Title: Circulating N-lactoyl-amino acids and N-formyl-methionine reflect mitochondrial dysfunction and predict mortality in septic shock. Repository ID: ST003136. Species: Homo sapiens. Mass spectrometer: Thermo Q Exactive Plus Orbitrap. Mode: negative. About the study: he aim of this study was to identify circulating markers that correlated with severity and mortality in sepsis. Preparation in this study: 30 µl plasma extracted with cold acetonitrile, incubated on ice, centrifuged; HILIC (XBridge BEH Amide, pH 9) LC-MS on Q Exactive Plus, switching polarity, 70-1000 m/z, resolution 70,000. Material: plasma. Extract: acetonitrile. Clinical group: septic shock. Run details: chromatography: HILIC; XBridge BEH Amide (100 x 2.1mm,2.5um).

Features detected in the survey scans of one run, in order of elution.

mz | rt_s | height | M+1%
147.047 | 233 | 4.2e5 | -
208.845 | 233 | 3.9e5 | -
225.113 | 233 | 3.6e5 | -
173.004 | 233 | 3.5e5 | -
159.024 | 233 | 3.1e5 | -
249.061 | 233 | 3.1e5 | -
212.840 | 233 | 2.8e5 | -
201.035 | 233 | 2.8e5 | -
284.775 | 233 | 2.3e5 | -
130.957 | 233 | 2.1e5 | -
148.991 | 233 | 2.0e5 | -
272.795 | 233 | 1.7e5 | -
569.250 | 233 | 1.6e5 | -
135.984 | 233 | 1.5e5 | -
167.837 | 233 | 1.3e5 | -
226.816 | 233 | 1.2e5 | -
153.869 | 233 | 1.1e5 | -
294.113 | 233 | 1.0e5 | -
269.051 | 233 | 1.0e5 | -
342.734 | 233 | 8.3e4 | -
386.716 | 233 | 8.3e4 | -
186.077 | 233 | 7.8e4 | -
229.049 | 233 | 7.0e4 | -
122.976 | 233 | 6.7e4 | -
155.866 | 233 | 5.9e4 | -
571.247 | 233 | 5.8e4 | -
228.813 | 233 | 5.3e4 | -
87.045 | 235 | 8.7e5 | -
561.247 | 235 | 7.9e5 | 28
241.145 | 235 | 5.2e5 | -
91.030 | 235 | 2.4e5 | -
227.129 | 235 | 2.2e5 | -
326.760 | 235 | 2.2e5 | -
328.757 | 235 | 1.8e5 | -
429.167 | 235 | 1.7e5 | -
286.772 | 235 | 1.5e5 | -
196.038 | 235 | 1.4e5 | -
282.778 | 235 | 1.3e5 | -
175.001 | 235 | 1.2e5 | -
324.763 | 235 | 9.6e4 | -
384.718 | 235 | 8.8e4 | -
163.061 | 235 | 8.1e4 | -
206.057 | 235 | 8.0e4 | -
134.036 | 235 | 7.2e4 | -
224.819 | 235 | 6.6e4 | -
340.736 | 235 | 4.9e4 | -
155.046 | 235 | 4.9e4 | -
253.217 | 235 | 4.0e4 | -
325.081 | 236 | 6.0e5 | -
229.145 | 236 | 5.5e5 | -
233.103 | 236 | 2.1e5 | -
199.805 | 236 | 1.7e5 | -
327.079 | 236 | 1.5e5 | -
583.230 | 236 | 1.1e5 | -
330.754 | 236 | 9.4e4 | -
399.130 | 236 | 8.4e4 | -
261.089 | 236 | 6.1e4 | -
143.021 | 236 | 5.7e4 | -
288.769 | 236 | 5.4e4 | 66
83.050 | 237 | 2.0e5 | -
184.062 | 237 | 1.4e5 | -
566.334 | 237 | 7.5e4 | -
170.057 | 237 | 5.2e4 | -
171.139 | 237 | 4.7e4 | -
212.887 | 237 | 3.6e4 | -
143.035 | 239 | 5.1e5 | -
160.062 | 239 | 4.6e5 | -
140.913 | 239 | 1.8e5 | -
142.910 | 239 | 1.1e5 | -
401.146 | 239 | 8.0e4 | -
236.057 | 239 | 5.3e4 | -
228.028 | 239 | 3.9e4 | -
265.075 | 239 | 3.5e4 | -
209.934 | 239 | 3.5e4 | -
131.071 | 240 | 5.6e5 | -
119.947 | 240 | 2.4e5 | -
119.017 | 240 | 1.6e5 | -
121.944 | 240 | 8.5e4 | -
132.921 | 240 | 7.4e4 | -
482.078 | 240 | 6.5e4 | -
257.819 | 240 | 6.4e4 | -
167.932 | 240 | 6.3e4 | -
255.822 | 240 | 5.8e4 | -
250.835 | 240 | 5.6e4 | -
134.918 | 240 | 5.1e4 | -
248.838 | 240 | 3.9e4 | -
76.959 | 240 | 3.6e4 | -
124.002 | 241 | 3.0e5 | -
230.997 | 241 | 2.7e5 | -
127.001 | 241 | 9.8e4 | -
74.962 | 241 | 9.4e4 | -
106.041 | 241 | 6.7e4 | -
172.958 | 241 | 5.2e4 | -
185.022 | 241 | 4.7e4 | -
250.982 | 241 | 3.8e4 | -
228.065 | 242 | 6.0e4 | -
243.018 | 244 | 5.9e5 | -
212.969 | 244 | 4.0e5 | -
443.156 | 244 | 3.3e5 | -
239.988 | 244 | 3.2e5 | -
227.104 | 244 | 2.6e5 | -
319.000 | 244 | 2.2e5 | -
116.051 | 244 | 1.2e5 | -
239.060 | 244 | 9.9e4 | -
376.959 | 244 | 7.7e4 | -
261.041 | 245 | 7.5e5 | -
349.017 | 245 | 5.6e5 | -
302.110 | 245 | 4.8e5 | -
367.151 | 245 | 2.7e5 | -
285.086 | 245 | 2.5e5 | -
262.986 | 245 | 2.0e5 | -
303.012 | 245 | 1.8e5 | -
72.009 | 245 | 1.8e5 | -
209.067 | 245 | 1.8e5 | -
259.013 | 245 | 1.5e5 | -
216.981 | 246 | 6.4e5 | -
147.030 | 246 | 6.1e5 | -
335.116 | 246 | 4.2e5 | -
277.074 | 246 | 3.4e5 | -
277.015 | 246 | 3.3e5 | -
158.003 | 246 | 2.3e5 | -
279.989 | 246 | 1.8e5 | -
153.042 | 246 | 1.7e5 | -
390.144 | 246 | 1.5e5 | -
99.020 | 246 | 1.4e5 | -
280.084 | 246 | 1.3e5 | -
226.057 | 246 | 1.2e5 | -
269.979 | 246 | 1.1e5 | -
487.113 | 246 | 1.0e5 | -
246.075 | 247 | 1.0e6 | 14
71.014 | 247 | 8.8e5 | -
92.045 | 247 | 7.9e5 | -
115.020 | 247 | 7.8e5 | -
185.076 | 247 | 7.3e5 | -
104.043 | 247 | 7.2e5 | -
351.133 | 247 | 6.7e5 | -
356.070 | 247 | 6.6e5 | -
92.040 | 247 | 6.5e5 | -
424.151 | 247 | 5.4e5 | -
93.039 | 247 | 4.9e5 | -
129.019 | 247 | 3.7e5 | -
359.080 | 247 | 3.6e5 | -
291.996 | 247 | 2.9e5 | -
270.975 | 247 | 2.9e5 | -
88.568 | 247 | 2.8e5 | -
603.324 | 247 | 2.7e5 | -
427.161 | 247 | 2.3e5 | -
89.484 | 247 | 2.3e5 | -
433.136 | 247 | 2.2e5 | -
148.991 | 247 | 2.2e5 | -
146.061 | 247 | 1.9e5 | -
91.555 | 247 | 1.6e5 | -
279.088 | 247 | 1.5e5 | -
144.045 | 247 | 1.3e5 | -
220.022 | 247 | 1.2e5 | -
141.031 | 247 | 1.1e5 | -
344.136 | 247 | 1.0e5 | -
171.027 | 248 | 9.7e5 | -
207.077 | 248 | 7.1e5 | -
227.032 | 248 | 7.1e5 | -
279.098 | 248 | 6.3e5 | -
559.297 | 248 | 5.6e5 | -
288.986 | 248 | 5.4e5 | -
207.058 | 248 | 5.3e5 | -
74.024 | 248 | 4.8e5 | -
118.031 | 248 | 3.9e5 | -
114.024 | 248 | 3.1e5 | -
273.075 | 248 | 2.8e5 | -
276.085 | 248 | 2.8e5 | -
160.040 | 248 | 2.0e5 | -
227.129 | 248 | 1.9e5 | -
304.033 | 248 | 1.7e5 | -
287.990 | 248 | 1.4e5 | -
217.012 | 248 | 1.3e5 | -
275.072 | 248 | 1.1e5 | -
238.055 | 248 | 9.8e4 | -
262.023 | 248 | 9.6e4 | -
203.071 | 249 | 8.0e5 | -
89.020 | 249 | 7.7e5 | -
267.108 | 249 | 3.4e5 | -
627.375 | 249 | 3.2e5 | -
215.054 | 249 | 3.2e5 | -
196.082 | 249 | 2.7e5 | -
218.049 | 249 | 2.7e5 | -
391.028 | 249 | 2.4e5 | -
205.078 | 249 | 2.3e5 | -
328.078 | 249 | 2.1e5 | -
273.986 | 249 | 1.5e5 | -
146.966 | 249 | 1.2e5 | -
117.034 | 249 | 8.5e4 | -
174.037 | 251 | 5.1e5 | -
185.043 | 251 | 4.4e5 | -
235.045 | 251 | 1.8e5 | -
218.064 | 251 | 1.7e5 | -
235.039 | 251 | 1.7e5 | -
146.983 | 251 | 1.6e5 | -
331.033 | 251 | 1.2e5 | -
158.021 | 251 | 8.7e4 | -
280.071 | 252 | 9.6e5 | -
244.094 | 252 | 8.3e5 | 10
